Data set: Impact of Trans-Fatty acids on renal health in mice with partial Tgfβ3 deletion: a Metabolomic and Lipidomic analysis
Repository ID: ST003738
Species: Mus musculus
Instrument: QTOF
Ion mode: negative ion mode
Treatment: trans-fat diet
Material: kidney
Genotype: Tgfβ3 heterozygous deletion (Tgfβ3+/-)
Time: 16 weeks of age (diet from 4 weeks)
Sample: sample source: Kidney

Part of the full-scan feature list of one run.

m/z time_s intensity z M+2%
154.991 12 1.4e3 - -
248.963 23 9.6e2 - -
158.940 29 8.6e2 - -
337.206 32 1.0e3 - -
377.948 32 8.7e2 - -
225.002 35 1.1e3 - -
320.887 37 3.2e3 - -
174.878 37 3.1e3 - -
288.937 37 2.6e3 - -
130.889 37 2.2e3 - -
176.951 37 1.3e3 - -
215.866 37 1.3e3 - -
208.915 37 1.1e3 - -
322.886 37 1.1e3 - -
305.861 37 1.0e3 - -
400.974 37 8.8e2 - -
207.922 37 8.7e2 - -
100.953 38 2.9e3 - -
263.866 38 2.8e3 - -
117.001 38 2.5e3 - -
70.999 38 2.3e3 - -
144.944 38 1.7e3 - -
421.838 38 1.5e3 - -
292.983 38 1.2e3 - -
521.774 38 1.2e3 - -
523.775 38 1.0e3 - -
470.002 38 9.1e2 - -
398.034 38 8.8e2 - -
226.966 39 3.4e3 - -
189.932 39 2.8e3 - -
104.929 39 2.4e3 - -
294.954 39 2.2e3 - -
375.845 39 1.8e3 - -
386.983 39 1.6e3 - -
456.006 39 1.4e3 - -
228.964 39 9.3e2 - -
535.020 39 9.3e2 - -
520.910 40 2.6e3 - -
181.977 40 1.1e3 - -
394.054 42 2.2e3 - -
161.093 42 1.0e3 - -
260.998 43 2.9e3 - -
129.019 43 2.0e3 - -
95.014 43 2.0e3 - -
321.130 43 2.0e3 - -
398.124 43 1.8e3 - -
276.972 43 1.0e3 - -
367.925 44 3.0e3 - -
71.014 44 3.0e3 - -
85.029 44 3.0e3 - -
253.051 44 2.7e3 - -
596.945 44 2.6e3 - -
79.957 44 2.4e3 - -
252.991 44 2.3e3 - -
426.934 44 2.3e3 - -
341.006 44 2.2e3 - -
208.984 44 2.0e3 - -
377.019 44 1.9e3 - -
487.025 44 1.6e3 - -
324.093 44 1.5e3 - -
237.939 44 1.3e3 - -
231.939 44 1.1e3 - -
146.081 45 3.4e3 - -
94.981 45 3.2e3 - -
191.056 45 3.0e3 - -
131.035 45 2.7e3 - -
144.872 45 2.6e3 - -
108.901 45 2.4e3 - -
294.039 45 2.3e3 - -
523.041 45 2.2e3 - -
207.837 45 2.1e3 - -
110.899 45 2.0e3 - -
103.004 45 1.8e3 - -
215.032 45 1.2e3 - -
148.907 46 3.1e3 - -
403.149 46 2.9e3 - -
439.069 46 2.4e3 - -
313.100 46 2.3e3 - -
364.108 46 2.1e3 - -
455.043 46 2.1e3 - -
560.151 46 1.8e3 - -
524.177 46 1.8e3 - -
335.075 46 1.6e3 - -
338.109 46 1.2e3 - -
120.013 46 1.1e3 - -
617.174 47 3.0e3 - -
436.008 47 3.0e3 - -
145.863 47 2.9e3 - -
242.981 47 2.9e3 - -
471.152 47 2.8e3 - -
347.993 47 2.7e3 - -
638.213 47 2.7e3 - -
347.861 47 2.6e3 - -
344.112 47 2.6e3 - -
410.101 47 2.5e3 - -
243.900 47 2.2e3 - -
389.134 47 2.2e3 - -
142.875 47 2.0e3 - -
139.873 47 2.0e3 - -
385.138 47 1.8e3 - -
